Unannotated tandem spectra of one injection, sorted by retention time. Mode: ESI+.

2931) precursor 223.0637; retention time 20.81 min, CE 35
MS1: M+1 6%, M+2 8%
207.110 100
209.096 11
195.180 2

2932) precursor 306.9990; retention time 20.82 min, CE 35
265.871 100

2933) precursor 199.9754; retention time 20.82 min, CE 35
159.035 100
74.090 7
176.861 3

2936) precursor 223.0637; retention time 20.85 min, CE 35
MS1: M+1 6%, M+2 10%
207.078 100
208.058 22
182.917 19
209.097 10
205.073 4
210.057 3
195.153 3

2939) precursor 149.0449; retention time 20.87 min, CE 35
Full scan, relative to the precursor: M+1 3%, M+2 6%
133.062 100
121.176 2

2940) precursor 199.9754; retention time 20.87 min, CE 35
158.975 100
176.840 3

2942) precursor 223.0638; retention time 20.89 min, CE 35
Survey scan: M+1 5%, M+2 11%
207.060 100
208.053 21
182.921 17
209.115 11
205.125 3
195.162 2

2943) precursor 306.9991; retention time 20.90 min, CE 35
265.875 100
283.659 6
282.698 2

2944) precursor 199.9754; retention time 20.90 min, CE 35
158.951 100
176.872 3
100.065 3

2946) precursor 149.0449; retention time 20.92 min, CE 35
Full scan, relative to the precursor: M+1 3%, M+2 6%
133.026 100
121.152 3

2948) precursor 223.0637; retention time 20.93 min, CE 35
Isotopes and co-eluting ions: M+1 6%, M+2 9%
207.036 100
208.092 19
182.993 15
209.140 11
205.095 3
210.070 3
195.121 3

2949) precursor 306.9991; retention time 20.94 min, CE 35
266.008 100
283.870 6
283.028 3
289.059 2

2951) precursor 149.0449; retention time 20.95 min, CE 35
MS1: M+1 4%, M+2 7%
133.020 100
121.123 2

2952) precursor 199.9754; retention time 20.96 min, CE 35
158.967 100
176.887 3
100.030 3

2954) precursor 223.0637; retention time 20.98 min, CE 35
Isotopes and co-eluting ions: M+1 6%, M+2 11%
207.093 100
208.089 19
182.914 17
209.076 11
205.185 3
195.148 2
210.084 2

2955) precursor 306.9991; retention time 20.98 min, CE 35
265.980 100
282.917 3
289.140 2

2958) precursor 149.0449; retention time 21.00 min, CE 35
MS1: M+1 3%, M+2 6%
133.054 100
121.073 3

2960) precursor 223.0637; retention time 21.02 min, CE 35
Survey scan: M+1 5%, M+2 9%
207.051 100
208.082 22
183.059 16
209.112 12
205.122 3
210.152 2
195.147 2

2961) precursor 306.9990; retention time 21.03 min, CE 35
265.892 100

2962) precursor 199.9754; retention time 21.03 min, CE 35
159.004 100
74.101 7
176.923 3

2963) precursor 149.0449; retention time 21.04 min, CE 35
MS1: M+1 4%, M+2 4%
133.043 100
121.198 3

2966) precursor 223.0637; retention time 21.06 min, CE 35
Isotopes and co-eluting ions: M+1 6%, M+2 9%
207.080 100
208.139 21
182.975 17
209.120 11
205.142 3
210.072 3
195.138 2

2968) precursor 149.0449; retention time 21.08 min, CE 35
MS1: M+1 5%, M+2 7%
133.044 100
121.142 4
131.047 2

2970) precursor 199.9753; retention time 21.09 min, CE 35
158.999 100
176.935 3

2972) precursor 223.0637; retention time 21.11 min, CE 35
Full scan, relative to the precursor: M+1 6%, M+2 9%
207.080 100
208.141 23
183.023 17
209.066 11
205.153 3
195.215 3
210.031 2

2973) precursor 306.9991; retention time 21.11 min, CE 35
265.980 100
289.177 2

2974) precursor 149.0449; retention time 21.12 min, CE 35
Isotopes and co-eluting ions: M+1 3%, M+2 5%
133.007 100
121.063 3

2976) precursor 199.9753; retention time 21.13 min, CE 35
158.954 100
74.070 6
100.065 2

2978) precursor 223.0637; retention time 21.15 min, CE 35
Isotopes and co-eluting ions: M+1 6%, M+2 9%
207.104 100
208.145 21
182.966 12
208.999 12
205.191 2
210.052 2
195.117 2

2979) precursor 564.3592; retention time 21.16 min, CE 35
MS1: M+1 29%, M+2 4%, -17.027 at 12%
547.222 100

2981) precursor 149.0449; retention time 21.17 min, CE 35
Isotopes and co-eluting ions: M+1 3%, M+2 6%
133.010 100
121.046 4

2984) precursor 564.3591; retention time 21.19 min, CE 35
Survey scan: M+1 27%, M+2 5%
547.250 100
548.331 23
546.644 9
309.128 2

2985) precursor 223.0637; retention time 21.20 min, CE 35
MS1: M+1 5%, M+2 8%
207.096 100
209.133 12

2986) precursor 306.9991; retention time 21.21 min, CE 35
265.917 100
289.093 2

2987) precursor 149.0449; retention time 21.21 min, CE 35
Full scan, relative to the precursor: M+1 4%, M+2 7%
133.037 100
121.156 2

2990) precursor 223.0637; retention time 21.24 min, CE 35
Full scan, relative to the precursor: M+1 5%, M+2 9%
207.073 100
208.066 22
182.989 14
209.063 11
205.113 3
210.110 3
195.213 2

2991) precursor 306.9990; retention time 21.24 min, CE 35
265.954 100

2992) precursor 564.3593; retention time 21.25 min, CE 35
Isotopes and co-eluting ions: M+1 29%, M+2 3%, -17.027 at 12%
547.207 100
503.248 2
459.198 2

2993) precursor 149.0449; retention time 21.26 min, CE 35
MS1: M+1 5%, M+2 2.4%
133.023 100
121.098 4

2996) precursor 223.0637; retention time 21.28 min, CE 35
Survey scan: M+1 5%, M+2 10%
207.121 100
208.183 20
182.949 15
209.056 10
205.215 3
195.092 2
210.073 2

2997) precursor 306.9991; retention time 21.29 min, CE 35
265.927 100

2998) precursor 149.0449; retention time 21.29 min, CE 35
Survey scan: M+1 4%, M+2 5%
132.978 100

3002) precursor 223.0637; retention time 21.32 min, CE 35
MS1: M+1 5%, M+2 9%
207.104 100
208.104 18
182.936 14
209.036 11
210.073 3
205.126 3
195.105 2

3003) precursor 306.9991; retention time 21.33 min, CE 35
265.878 100

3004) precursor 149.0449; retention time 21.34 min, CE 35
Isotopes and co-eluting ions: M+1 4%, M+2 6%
133.020 100
121.139 3

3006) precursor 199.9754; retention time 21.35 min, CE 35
158.963 100
74.074 7
176.914 4

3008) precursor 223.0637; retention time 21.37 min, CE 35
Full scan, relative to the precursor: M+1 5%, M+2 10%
207.093 100
208.092 18
182.923 14
209.081 12
205.107 3

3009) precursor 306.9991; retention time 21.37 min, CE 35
265.879 100
289.084 2

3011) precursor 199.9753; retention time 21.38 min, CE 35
158.973 100
176.813 3
100.086 2

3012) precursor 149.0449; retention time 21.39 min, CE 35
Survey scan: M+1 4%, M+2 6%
133.031 100
121.011 4

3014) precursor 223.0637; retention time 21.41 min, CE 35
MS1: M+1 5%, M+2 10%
207.107 100
208.097 19
182.944 14
209.057 12
210.062 3
205.178 3
195.202 2

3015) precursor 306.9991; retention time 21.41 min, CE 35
265.915 100
283.689 7

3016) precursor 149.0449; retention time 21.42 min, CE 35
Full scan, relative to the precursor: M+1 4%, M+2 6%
133.064 100
121.061 3

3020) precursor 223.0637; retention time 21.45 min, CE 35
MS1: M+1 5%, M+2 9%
207.098 100
208.115 19
182.956 13
209.055 10
205.125 2
195.158 2

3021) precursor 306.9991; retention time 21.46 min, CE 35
265.868 100
283.470 9

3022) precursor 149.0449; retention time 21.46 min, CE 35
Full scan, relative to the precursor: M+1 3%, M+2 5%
132.994 100
121.142 2

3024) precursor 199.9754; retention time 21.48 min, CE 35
159.063 100
74.069 6
176.915 3
100.131 3

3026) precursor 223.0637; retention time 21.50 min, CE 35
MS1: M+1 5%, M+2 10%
207.076 100
208.071 20
209.065 12
183.017 12
210.080 3
205.098 3
195.237 2

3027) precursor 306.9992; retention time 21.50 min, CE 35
266.057 100
265.452 10
283.647 8
289.220 2

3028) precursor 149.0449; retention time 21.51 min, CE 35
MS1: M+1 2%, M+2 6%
133.073 100
121.055 3

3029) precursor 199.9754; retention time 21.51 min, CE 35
159.009 100
74.073 7
176.935 3
100.084 3

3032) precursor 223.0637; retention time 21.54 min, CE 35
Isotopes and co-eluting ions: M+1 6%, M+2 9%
207.051 100
208.054 20
183.080 13
209.063 10
205.134 3
195.119 2

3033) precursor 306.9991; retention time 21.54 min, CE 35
265.866 100
283.522 7
289.016 3

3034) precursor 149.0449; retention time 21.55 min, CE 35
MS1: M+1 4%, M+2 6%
133.021 100
121.142 3

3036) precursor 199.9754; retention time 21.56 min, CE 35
158.961 100
176.781 3
100.132 2

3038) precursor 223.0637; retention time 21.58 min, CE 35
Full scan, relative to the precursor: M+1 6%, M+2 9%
207.086 100
208.136 20
183.026 12
209.066 9
205.235 2
210.064 2

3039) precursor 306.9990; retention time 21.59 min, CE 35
265.852 100
289.181 2
282.952 2

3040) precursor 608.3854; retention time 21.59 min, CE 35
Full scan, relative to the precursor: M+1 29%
591.300 100
590.025 3
503.242 3
309.170 2

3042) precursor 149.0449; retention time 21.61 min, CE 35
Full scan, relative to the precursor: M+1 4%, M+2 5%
133.037 100
121.105 3

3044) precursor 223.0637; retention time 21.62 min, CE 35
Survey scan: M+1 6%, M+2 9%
207.057 100
208.150 21
183.002 13
209.100 10
205.175 3
210.026 3

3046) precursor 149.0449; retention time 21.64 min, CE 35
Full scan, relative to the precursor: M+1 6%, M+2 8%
133.043 100

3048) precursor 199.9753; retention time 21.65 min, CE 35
159.053 100
74.167 7
176.814 3
100.184 2

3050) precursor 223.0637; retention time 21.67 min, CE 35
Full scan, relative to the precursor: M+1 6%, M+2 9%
207.095 100
208.123 20
209.085 12
183.017 11
205.140 3
210.023 2

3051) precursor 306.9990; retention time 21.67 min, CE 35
265.947 100
283.741 6
289.066 2

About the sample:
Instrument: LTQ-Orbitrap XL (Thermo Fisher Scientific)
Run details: blank injection
Title: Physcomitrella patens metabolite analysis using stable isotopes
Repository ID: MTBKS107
